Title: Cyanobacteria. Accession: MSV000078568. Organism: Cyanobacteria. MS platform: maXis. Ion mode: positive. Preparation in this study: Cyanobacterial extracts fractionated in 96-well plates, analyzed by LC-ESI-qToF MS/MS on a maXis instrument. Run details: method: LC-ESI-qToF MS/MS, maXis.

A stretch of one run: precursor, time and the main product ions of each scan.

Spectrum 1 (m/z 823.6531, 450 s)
* 442.321 [55]
* 441.317 [366]
* 440.313 [1000]
* 422.301 [109]
* 407.330 [95]
* 406.329 [332]
* 388.319 [60]
* 305.226 [64]
* 304.223 [309]
* 301.167 [47]
* 298.171 [82]
* 269.175 [75]
* 226.120 [55]
* 217.072 [68]
* 213.109 [54]
* 198.088 [195]
* 186.081 [54]
* 185.080 [375]

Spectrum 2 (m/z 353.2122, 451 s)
* 353.213 [1000]
* 351.213 [70]
* 337.184 [47]
* 334.285 [59]
* 328.203 [55]
* 325.225 [46]
* 314.202 [43]
* 289.151 [47]
* 285.215 [73]
* 285.171 [78]
* 274.181 [50]
* 272.151 [43]
* 268.168 [47]
* 267.166 [63]
* 252.096 [45]
* 233.201 [48]
* 152.022 [53]
* 109.097 [44]

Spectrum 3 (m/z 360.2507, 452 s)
* 360.251 [1000]
* 358.194 [88]
* 344.286 [88]
* 341.209 [120]
* 317.178 [316]
* 314.850 [108]
* 313.256 [90]
* 283.245 [96]
* 281.139 [98]
* 273.179 [94]
* 226.952 [94]
* 225.121 [92]
* 205.153 [88]
* 185.014 [90]
* 178.992 [98]
* 173.963 [90]
* 110.978 [106]
* 107.967 [124]

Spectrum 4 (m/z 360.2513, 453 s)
* 360.250 [1000]
* 319.124 [59]
* 317.183 [64]
* 317.160 [59]
* 307.181 [57]
* 301.135 [72]
* 292.698 [58]
* 289.161 [82]
* 271.230 [59]
* 267.164 [212]
* 239.982 [62]
* 235.089 [62]
* 231.057 [68]
* 229.209 [57]
* 201.083 [57]
* 199.120 [68]
* 199.095 [62]
* 152.968 [55]

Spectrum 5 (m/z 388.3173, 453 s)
* 388.321 [1000]
* 386.361 [90]
* 370.994 [108]
* 349.182 [94]
* 345.189 [88]
* 327.168 [96]
* 323.198 [153]
* 291.260 [86]
* 286.174 [100]
* 285.228 [90]
* 285.171 [100]
* 267.155 [179]
* 252.229 [90]
* 223.026 [100]
* 195.136 [90]
* 132.948 [104]
* 131.085 [94]
* 108.960 [84]

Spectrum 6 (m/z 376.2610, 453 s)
* 376.260 [1000]
* 374.299 [86]
* 374.248 [56]
* 338.220 [59]
* 338.154 [58]
* 337.148 [60]
* 301.216 [64]
* 269.198 [63]
* 251.178 [59]
* 247.933 [59]
* 246.003 [60]
* 237.052 [59]
* 206.129 [58]
* 204.139 [54]
* 201.164 [52]
* 195.169 [52]
* 180.141 [79]
* 137.137 [66]

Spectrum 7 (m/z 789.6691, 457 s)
* 497.233 [45]
* 440.314 [39]
* 408.331 [104]
* 407.334 [312]
* 406.330 [1000]
* 403.239 [45]
* 388.319 [40]
* 347.191 [83]
* 310.177 [61]
* 290.209 [60]
* 264.192 [73]
* 236.192 [90]
* 235.192 [60]
* 210.209 [38]
* 192.133 [86]
* 166.081 [52]
* 151.094 [62]
* 101.006 [48]

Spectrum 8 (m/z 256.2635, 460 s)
* 256.263 [1000]
* 254.252 [23]
* 253.165 [19]
* 237.193 [23]
* 233.170 [27]
* 229.926 [19]
* 229.236 [21]
* 222.078 [20]
* 219.149 [20]
* 217.068 [21]
* 189.161 [36]
* 187.837 [30]
* 184.862 [19]
* 158.075 [19]
* 151.095 [20]
* 135.116 [24]
* 111.874 [23]
* 88.073 [25]

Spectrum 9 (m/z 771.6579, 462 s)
* 441.318 [57]
* 441.294 [53]
* 421.222 [52]
* 406.330 [192]
* 390.327 [152]
* 389.319 [105]
* 388.317 [1000]
* 366.333 [127]
* 352.349 [49]
* 351.341 [129]
* 350.338 [71]
* 310.174 [57]
* 292.095 [55]
* 276.195 [126]
* 272.026 [68]
* 232.132 [49]
* 226.946 [53]
* 187.131 [62]

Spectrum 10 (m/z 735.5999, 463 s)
* 715.298 [53]
* 430.129 [49]
* 409.150 [50]
* 407.330 [366]
* 406.329 [1000]
* 405.286 [48]
* 404.317 [74]
* 394.876 [50]
* 389.316 [52]
* 352.256 [48]
* 280.195 [57]
* 279.113 [57]
* 277.197 [189]
* 276.194 [898]
* 233.137 [59]
* 206.154 [52]
* 191.128 [58]
* 162.090 [52]

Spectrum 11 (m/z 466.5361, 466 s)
* 466.534 [1000]
* 448.310 [59]
* 423.128 [58]
* 410.173 [49]
* 361.123 [50]
* 337.237 [139]
* 329.243 [54]
* 303.234 [59]
* 269.100 [52]
* 268.069 [49]
* 266.995 [52]
* 237.162 [61]
* 217.127 [65]
* 217.095 [55]
* 214.261 [62]
* 185.082 [49]
* 183.029 [53]
* 123.113 [53]

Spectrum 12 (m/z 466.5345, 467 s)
* 466.533 [1000]
* 464.127 [70]
* 463.775 [69]
* 463.297 [93]
* 449.326 [150]
* 448.325 [140]
* 407.279 [69]
* 401.265 [67]
* 392.270 [70]
* 378.234 [156]
* 349.240 [67]
* 337.234 [170]
* 327.214 [91]
* 326.206 [139]
* 298.209 [67]
* 289.147 [67]
* 279.239 [74]
* 93.100 [69]

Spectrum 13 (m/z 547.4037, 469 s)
* 547.402 [169]
* 545.340 [74]
* 329.203 [66]
* 313.234 [41]
* 312.191 [75]
* 311.189 [404]
* 307.250 [40]
* 294.181 [168]
* 293.178 [1000]
* 254.154 [44]
* 253.105 [52]
* 253.077 [53]
* 241.151 [51]
* 213.066 [47]
* 211.168 [42]
* 171.066 [51]
* 151.041 [47]
* 133.088 [44]

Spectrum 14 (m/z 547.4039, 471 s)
* 547.401 [209]
* 545.353 [57]
* 497.233 [40]
* 431.293 [41]
* 329.198 [92]
* 315.185 [43]
* 313.172 [68]
* 312.191 [126]
* 311.188 [375]
* 295.192 [62]
* 294.180 [218]
* 293.179 [1000]
* 293.117 [38]
* 241.167 [35]
* 237.225 [42]
* 219.129 [35]
* 209.036 [33]
* 145.104 [37]

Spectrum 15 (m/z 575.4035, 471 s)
* 575.404 [912]
* 555.414 [106]
* 551.424 [92]
* 533.414 [130]
* 407.196 [104]
* 403.233 [90]
* 318.271 [153]
* 314.236 [94]
* 300.201 [285]
* 299.197 [1000]
* 296.301 [124]
* 283.171 [100]
* 279.199 [130]
* 278.202 [98]
* 277.196 [255]
* 236.176 [90]
* 208.111 [98]
* 150.084 [90]

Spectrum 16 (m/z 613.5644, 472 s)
* 610.400 [66]
* 545.379 [64]
* 540.310 [60]
* 510.357 [56]
* 443.275 [71]
* 402.071 [61]
* 361.212 [130]
* 321.299 [56]
* 320.283 [54]
* 319.280 [353]
* 318.275 [1000]
* 293.179 [59]
* 287.120 [63]
* 280.201 [56]
* 279.130 [66]
* 255.031 [59]
* 182.072 [55]
* 159.091 [55]

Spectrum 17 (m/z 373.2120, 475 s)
* 373.209 [1000]
* 371.252 [94]
* 370.269 [51]
* 368.417 [48]
* 358.936 [48]
* 351.177 [50]
* 337.301 [45]
* 311.244 [47]
* 299.186 [43]
* 293.178 [45]
* 276.274 [48]
* 223.115 [51]
* 209.128 [43]
* 201.124 [53]
* 185.141 [43]
* 177.164 [41]
* 145.106 [41]
* 127.078 [52]

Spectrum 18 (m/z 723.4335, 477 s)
* 723.433 [332]
* 721.473 [105]
* 721.431 [107]
* 712.627 [94]
* 646.382 [96]
* 619.300 [105]
* 395.306 [157]
* 392.790 [92]
* 383.166 [97]
* 382.154 [124]
* 374.218 [270]
* 373.211 [1000]
* 343.152 [101]
* 310.142 [96]
* 286.156 [97]
* 260.135 [94]
* 191.127 [107]
* 161.060 [110]

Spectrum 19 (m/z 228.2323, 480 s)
* 228.231 [1000]
* 208.053 [41]
* 186.962 [34]
* 185.119 [54]
* 176.119 [50]
* 163.944 [50]
* 154.156 [58]
* 145.926 [117]
* 144.919 [46]
* 142.944 [45]
* 109.103 [49]

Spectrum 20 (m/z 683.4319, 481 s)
* 683.429 [170]
* 681.370 [87]
* 675.803 [55]
* 672.847 [49]
* 606.377 [48]
* 508.371 [53]
* 438.107 [50]
* 416.255 [59]
* 353.264 [193]
* 352.368 [52]
* 352.259 [1000]
* 351.250 [51]
* 328.957 [51]
* 293.147 [62]
* 288.937 [67]
* 255.183 [49]
* 229.007 [50]
* 217.209 [60]

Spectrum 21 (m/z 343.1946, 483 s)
* 343.194 [1000]
* 341.266 [113]
* 340.686 [71]
* 340.396 [116]
* 340.280 [129]
* 339.226 [71]
* 305.734 [66]
* 305.245 [89]
* 281.749 [67]
* 277.181 [66]
* 259.204 [118]
* 250.219 [76]
* 229.181 [70]
* 170.157 [122]
* 149.126 [70]
* 130.087 [111]
* 123.120 [108]
* 121.066 [66]

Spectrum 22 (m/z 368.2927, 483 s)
* 368.291 [1000]
* 366.246 [53]
* 363.820 [57]
* 329.210 [66]
* 328.235 [109]
* 310.149 [73]
* 307.267 [52]
* 299.191 [119]
* 299.171 [49]
* 289.123 [65]
* 283.171 [65]
* 281.171 [55]
* 269.093 [52]
* 224.201 [80]
* 216.851 [58]
* 197.047 [52]
* 190.124 [53]
* 141.942 [49]

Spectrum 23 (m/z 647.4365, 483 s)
* 603.380 [66]
* 407.195 [60]
* 368.742 [80]
* 361.207 [96]
* 352.263 [321]
* 344.199 [359]
* 343.193 [1000]
* 341.182 [65]
* 327.211 [166]
* 321.238 [80]
* 319.211 [65]
* 314.242 [69]
* 235.088 [62]
* 207.061 [62]
* 176.140 [69]
* 175.109 [65]
* 108.047 [69]
* 95.049 [76]

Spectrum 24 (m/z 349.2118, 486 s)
* 349.211 [1000]
* 347.304 [95]
* 347.257 [62]
* 346.316 [60]
* 331.260 [51]
* 318.277 [55]
* 309.752 [55]
* 306.279 [67]
* 283.150 [58]
* 187.147 [58]
* 185.127 [51]
* 184.167 [68]
* 179.175 [53]
* 164.149 [52]
* 139.108 [54]
* 133.102 [63]
* 129.988 [52]
* 127.131 [65]

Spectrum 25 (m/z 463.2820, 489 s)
* 463.286 [1000]
* 449.224 [566]
* 435.362 [500]
* 399.123 [579]
* 383.163 [960]
* 375.229 [631]
* 343.197 [934]
* 330.218 [487]
* 290.038 [487]
* 284.244 [487]
* 270.142 [487]
* 268.056 [671]
* 267.144 [881]
* 258.910 [566]
* 243.938 [579]
* 242.281 [513]
* 133.104 [592]
* 109.096 [579]

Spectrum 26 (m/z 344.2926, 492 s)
* 344.291 [1000]
* 342.165 [57]
* 306.267 [55]
* 297.303 [68]
* 282.187 [87]
* 276.155 [91]
* 167.101 [71]
* 165.026 [94]
* 149.130 [66]
* 106.072 [79]
* 105.068 [73]
* 49.914 [84]

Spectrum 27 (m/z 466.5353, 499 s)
* 466.535 [1000]
* 464.295 [53]
* 463.784 [40]
* 463.223 [53]
* 423.345 [37]
* 339.203 [39]
* 332.124 [38]
* 290.211 [38]
* 270.303 [38]
* 246.988 [36]
* 242.279 [42]
* 229.074 [35]
* 218.084 [35]
* 211.038 [38]
* 203.108 [41]
* 183.118 [39]
* 166.978 [38]
* 160.134 [42]

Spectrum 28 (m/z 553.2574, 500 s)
* 553.257 [1000]
* 551.356 [185]
* 551.274 [53]
* 550.195 [49]
* 541.338 [43]
* 419.189 [66]
* 385.183 [37]
* 372.105 [37]
* 350.883 [39]
* 315.196 [40]
* 303.149 [45]
* 283.057 [37]
* 231.087 [41]
* 218.790 [38]
* 205.121 [43]
* 194.055 [39]
* 158.970 [37]
* 105.070 [39]

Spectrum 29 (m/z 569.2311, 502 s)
* 569.228 [1000]
* 567.292 [77]
* 523.383 [84]
* 518.504 [103]
* 453.367 [91]
* 430.916 [82]
* 399.143 [91]
* 396.313 [76]
* 362.924 [141]
* 356.350 [84]
* 325.023 [84]
* 275.163 [79]
* 261.073 [88]
* 243.953 [77]
* 226.955 [150]
* 219.176 [86]
* 183.075 [101]
* 157.143 [94]

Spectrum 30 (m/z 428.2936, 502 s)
* 428.289 [1000]
* 387.295 [59]
* 385.226 [63]
* 382.851 [57]
* 350.327 [49]
* 342.257 [57]
* 305.108 [51]
* 299.258 [61]
* 245.192 [66]
* 244.199 [72]
* 226.949 [109]
* 204.176 [66]
* 203.179 [72]
* 173.131 [55]
* 167.083 [53]
* 160.021 [49]
* 144.096 [57]
* 106.068 [53]

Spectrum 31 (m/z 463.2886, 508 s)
* 461.355 [902]
* 461.268 [823]
* 461.199 [804]
* 452.288 [804]
* 423.988 [725]
* 413.315 [863]
* 395.315 [764]
* 394.224 [725]
* 393.222 [725]
* 390.231 [863]
* 380.161 [745]
* 366.331 [823]
* 342.250 [1000]
* 336.172 [804]
* 242.284 [784]
* 184.900 [745]
* 171.038 [902]
* 137.050 [725]

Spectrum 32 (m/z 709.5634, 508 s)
* 707.464 [100]
* 525.270 [71]
* 436.875 [66]
* 419.162 [68]
* 382.254 [74]
* 381.314 [83]
* 377.298 [116]
* 376.292 [99]
* 370.250 [114]
* 368.282 [85]
* 367.280 [315]
* 366.276 [1000]
* 359.185 [65]
* 351.983 [103]
* 306.204 [89]
* 263.749 [76]
* 219.152 [93]
* 158.845 [82]

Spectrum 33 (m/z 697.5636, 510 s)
* 695.380 [46]
* 695.309 [40]
* 371.251 [48]
* 370.247 [183]
* 368.283 [105]
* 368.074 [49]
* 367.278 [308]
* 366.277 [1000]
* 365.269 [57]
* 356.274 [56]
* 355.281 [240]
* 354.276 [790]
* 288.920 [41]
* 275.999 [41]
* 257.190 [47]
* 235.137 [51]
* 226.961 [47]
* 179.098 [41]

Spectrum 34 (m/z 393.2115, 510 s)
* 393.210 [1000]
* 391.336 [163]
* 362.694 [180]
* 358.737 [180]
* 354.275 [331]
* 352.772 [209]
* 332.300 [343]
* 331.253 [151]
* 325.203 [159]
* 314.158 [184]
* 309.217 [159]
* 236.978 [209]
* 231.211 [163]
* 202.892 [176]
* 195.113 [188]
* 191.103 [172]
* 169.088 [167]
* 160.987 [151]

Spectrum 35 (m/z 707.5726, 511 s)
* 563.925 [56]
* 378.278 [82]
* 377.282 [409]
* 376.282 [1000]
* 376.232 [128]
* 375.329 [71]
* 375.230 [392]
* 374.325 [89]
* 373.325 [68]
* 372.323 [171]
* 354.278 [70]
* 334.306 [63]
* 333.298 [113]
* 332.293 [172]
* 303.116 [56]
* 287.204 [61]
* 159.114 [81]
* 123.118 [52]

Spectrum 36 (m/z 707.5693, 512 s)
* 566.155 [63]
* 431.248 [57]
* 417.111 [77]
* 412.256 [55]
* 378.288 [140]
* 377.286 [245]
* 376.282 [1000]
* 376.229 [166]
* 375.224 [201]
* 374.302 [59]
* 372.326 [158]
* 354.277 [62]
* 306.139 [56]
* 293.284 [64]
* 244.218 [56]
* 239.165 [55]
* 135.079 [63]
* 109.101 [62]

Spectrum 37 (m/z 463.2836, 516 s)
* 463.286 [1000]
* 461.775 [424]
* 461.332 [312]
* 461.168 [408]
* 424.328 [312]
* 414.286 [296]
* 385.292 [288]
* 337.176 [360]
* 335.257 [456]
* 242.283 [400]
* 226.950 [352]
* 185.133 [296]
* 129.091 [480]
* 95.084 [328]

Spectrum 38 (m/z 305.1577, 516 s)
* 305.157 [1000]
* 303.239 [64]
* 301.211 [83]
* 301.128 [66]
* 271.265 [67]
* 267.170 [79]
* 265.167 [57]
* 260.193 [76]
* 260.116 [55]
* 233.118 [70]
* 223.171 [60]
* 185.003 [58]
* 184.892 [74]
* 178.095 [64]
* 159.123 [76]
* 155.881 [70]
* 145.862 [72]
* 97.992 [70]

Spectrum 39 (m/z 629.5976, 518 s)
* 629.593 [95]
* 337.941 [82]
* 336.262 [82]
* 334.296 [167]
* 333.297 [533]
* 332.292 [1000]
* 329.293 [85]
* 322.249 [99]
* 321.295 [288]
* 320.293 [465]
* 308.895 [99]
* 299.317 [83]
* 282.947 [97]
* 226.949 [83]
* 217.136 [93]
* 179.114 [97]
* 168.068 [112]
* 90.977 [95]

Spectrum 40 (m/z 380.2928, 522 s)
* 380.291 [1000]
* 378.333 [19]
* 378.298 [25]
* 378.269 [35]
* 341.199 [23]
* 319.215 [24]
* 317.277 [21]
* 314.203 [22]
* 313.206 [35]
* 309.984 [18]
* 296.195 [21]
* 295.194 [42]
* 279.126 [21]
* 269.867 [22]
* 231.838 [28]
* 174.015 [20]
* 165.121 [19]
* 137.057 [21]

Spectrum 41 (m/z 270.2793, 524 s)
* 270.282 [1000]
* 268.232 [82]
* 261.015 [62]
* 253.207 [68]
* 219.129 [74]
* 215.181 [70]

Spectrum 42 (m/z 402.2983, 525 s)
* 402.297 [1000]
* 400.319 [81]
* 385.281 [77]
* 379.339 [104]
* 364.197 [77]
* 360.295 [81]
* 359.312 [289]
* 358.308 [426]
* 329.990 [86]
* 317.138 [74]
* 266.137 [75]
* 258.136 [75]
* 232.162 [79]
* 149.096 [101]
* 148.079 [88]
* 146.994 [79]
* 122.102 [153]
* 105.068 [77]

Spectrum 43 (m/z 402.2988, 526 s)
* 402.298 [1000]
* 399.711 [62]
* 399.277 [63]
* 397.273 [51]
* 384.324 [54]
* 362.209 [56]
* 359.315 [111]
* 358.311 [395]
* 331.094 [67]
* 295.188 [52]
* 294.170 [52]
* 267.216 [53]
* 235.037 [51]
* 233.065 [51]
* 218.157 [52]
* 160.860 [61]
* 109.001 [60]
* 107.098 [60]

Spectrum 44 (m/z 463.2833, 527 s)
* 463.289 [926]
* 463.278 [1000]
* 461.158 [691]
* 460.347 [632]
* 452.783 [691]
* 452.300 [617]
* 411.104 [868]
* 393.224 [676]
* 381.287 [720]
* 337.136 [617]
* 300.916 [603]
* 288.088 [897]
* 283.258 [720]
* 255.177 [720]
* 217.103 [603]
* 215.085 [588]
* 214.259 [603]
* 193.936 [764]

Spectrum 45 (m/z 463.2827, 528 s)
* 463.288 [1000]
* 461.376 [369]
* 416.196 [418]
* 394.229 [418]
* 335.295 [359]
* 314.083 [359]
* 299.192 [437]
* 298.673 [398]
* 281.048 [408]
* 260.141 [573]
* 239.913 [350]
* 220.173 [398]
* 214.251 [748]
* 209.079 [553]
* 191.097 [553]
* 178.116 [427]
* 171.136 [379]
* 141.172 [485]

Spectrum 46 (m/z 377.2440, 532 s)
* 377.241 [1000]
* 375.245 [400]
* 375.131 [253]
* 350.283 [237]
* 339.212 [247]
* 336.295 [453]
* 335.282 [332]
* 333.278 [253]
* 295.200 [216]
* 289.929 [211]
* 280.255 [226]
* 255.155 [232]
* 237.079 [253]
* 226.835 [216]
* 158.960 [253]
* 149.018 [237]
* 115.074 [216]
* 81.045 [258]

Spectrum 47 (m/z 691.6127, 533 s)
* 622.444 [37]
* 399.233 [42]
* 377.214 [34]
* 372.229 [39]
* 371.228 [53]
* 370.311 [52]
* 370.284 [60]
* 369.295 [373]
* 369.243 [55]
* 368.293 [1000]
* 365.296 [35]
* 365.060 [38]
* 348.308 [39]
* 347.313 [144]
* 346.308 [319]
* 231.127 [35]
* 201.032 [33]
* 154.802 [35]

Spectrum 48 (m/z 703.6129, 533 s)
* 701.388 [216]
* 700.432 [70]
* 569.303 [59]
* 566.884 [76]
* 413.190 [59]
* 382.298 [164]
* 381.344 [86]
* 381.296 [583]
* 380.292 [1000]
* 379.130 [74]
* 378.303 [73]
* 362.297 [61]
* 347.315 [125]
* 346.308 [353]
* 345.091 [73]
* 313.284 [81]
* 185.036 [57]
* 159.113 [69]

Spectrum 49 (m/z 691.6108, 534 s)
* 370.297 [64]
* 369.296 [211]
* 368.292 [1000]
* 347.310 [98]
* 346.308 [306]

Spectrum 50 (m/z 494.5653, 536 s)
* 494.564 [1000]
* 492.794 [75]
* 491.380 [182]
* 449.303 [91]
* 417.195 [81]
* 327.237 [81]
* 325.127 [73]
* 311.180 [80]
* 300.992 [80]
* 273.127 [83]
* 270.316 [90]
* 270.148 [128]
* 258.151 [86]
* 255.164 [76]
* 246.187 [76]
* 242.285 [80]
* 177.100 [88]
* 147.117 [73]

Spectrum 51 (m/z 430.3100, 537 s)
* 430.309 [1000]
* 428.724 [8]
* 428.365 [7]
* 428.306 [12]
* 427.292 [13]
* 421.904 [7]
* 417.163 [8]
* 412.348 [8]
* 409.352 [8]
* 389.199 [8]
* 219.223 [8]
* 204.144 [7]
* 181.165 [9]
* 155.151 [7]
* 141.132 [7]
* 133.093 [7]
* 123.098 [7]
* 122.102 [7]

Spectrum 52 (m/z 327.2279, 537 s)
* 327.227 [1000]
* 325.328 [378]
* 325.213 [50]
* 324.326 [251]
* 285.278 [51]
* 284.257 [71]
* 283.070 [57]
* 267.272 [51]
* 266.256 [69]
* 252.801 [58]
* 248.246 [52]
* 223.751 [49]
* 214.192 [47]
* 209.209 [57]
* 197.086 [52]
* 184.167 [48]
* 139.113 [48]
* 95.086 [52]

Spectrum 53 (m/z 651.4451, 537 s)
* 651.447 [1000]
* 649.441 [193]
* 648.474 [152]
* 648.441 [136]
* 647.463 [138]
* 557.360 [127]
* 475.275 [143]
* 447.266 [134]
* 338.145 [125]
* 335.141 [213]
* 327.224 [272]
* 292.119 [170]
* 239.124 [120]
* 227.104 [134]
* 210.151 [120]
* 198.048 [143]
* 183.024 [131]
* 139.040 [159]

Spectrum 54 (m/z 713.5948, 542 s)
* 711.420 [62]
* 709.491 [46]
* 650.353 [40]
* 478.262 [42]
* 440.951 [43]
* 417.175 [43]
* 406.305 [173]
* 406.264 [45]
* 399.206 [65]
* 369.293 [245]
* 369.239 [41]
* 368.292 [1000]
* 325.282 [46]
* 319.962 [44]
* 243.015 [48]
* 218.163 [50]
* 215.149 [42]
* 213.122 [56]

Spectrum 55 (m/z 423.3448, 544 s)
* 423.347 [1000]
* 421.236 [147]
* 420.752 [109]
* 403.128 [86]
* 371.086 [121]
* 346.289 [87]
* 343.301 [97]
* 343.170 [93]
* 343.093 [93]
* 307.070 [101]
* 304.215 [103]
* 297.086 [97]
* 288.916 [125]
* 252.086 [103]
* 240.064 [93]
* 141.070 [103]
* 121.103 [86]
* 102.091 [89]

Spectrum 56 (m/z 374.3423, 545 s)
* 374.342 [1000]
* 372.325 [333]
* 335.313 [90]
* 334.305 [166]
* 287.235 [183]
* 276.235 [102]
* 266.247 [84]
* 250.211 [88]
* 245.225 [159]
* 203.176 [87]
* 191.181 [83]
* 175.151 [112]
* 170.151 [150]
* 135.117 [82]
* 121.105 [82]
* 119.088 [97]
* 107.082 [107]
* 105.071 [96]

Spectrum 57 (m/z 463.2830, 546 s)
* 463.278 [1000]
* 452.779 [439]
* 445.364 [701]
* 429.217 [505]
* 426.705 [467]
* 423.255 [477]
* 396.322 [682]
* 369.167 [458]
* 252.077 [430]
* 229.088 [486]
* 225.162 [430]
* 214.260 [383]
* 194.927 [533]
* 187.088 [514]
* 177.162 [383]
* 168.065 [477]
* 165.088 [421]
* 140.071 [748]

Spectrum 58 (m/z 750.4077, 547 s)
* 750.403 [90]
* 713.401 [103]
* 712.380 [166]
* 711.380 [522]
* 710.387 [482]
* 709.382 [1000]
* 693.353 [81]
* 653.301 [65]
* 619.212 [62]
* 578.295 [62]
* 574.849 [62]
* 556.774 [71]
* 534.272 [65]
* 494.574 [62]
* 483.299 [67]
* 394.339 [67]
* 226.957 [62]
* 204.059 [63]

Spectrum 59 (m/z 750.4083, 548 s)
* 713.395 [67]
* 712.380 [153]
* 711.382 [569]
* 710.451 [65]
* 710.383 [449]
* 709.376 [1000]
* 551.824 [64]
* 511.327 [66]
* 466.564 [59]
* 445.283 [59]
* 362.924 [67]
* 300.988 [56]
* 256.274 [71]
* 254.109 [59]
* 226.942 [66]
* 217.079 [71]
* 186.894 [62]
* 168.080 [67]

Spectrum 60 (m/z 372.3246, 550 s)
* 372.321 [1000]
* 370.313 [76]
* 370.244 [65]
* 369.314 [59]
* 334.306 [221]
* 311.105 [56]
* 308.233 [53]
* 287.237 [59]
* 285.250 [61]
* 272.889 [56]
* 261.896 [61]
* 249.168 [62]
* 222.188 [53]
* 190.843 [56]
* 184.888 [61]
* 155.024 [58]
* 149.020 [59]
* 130.101 [73]
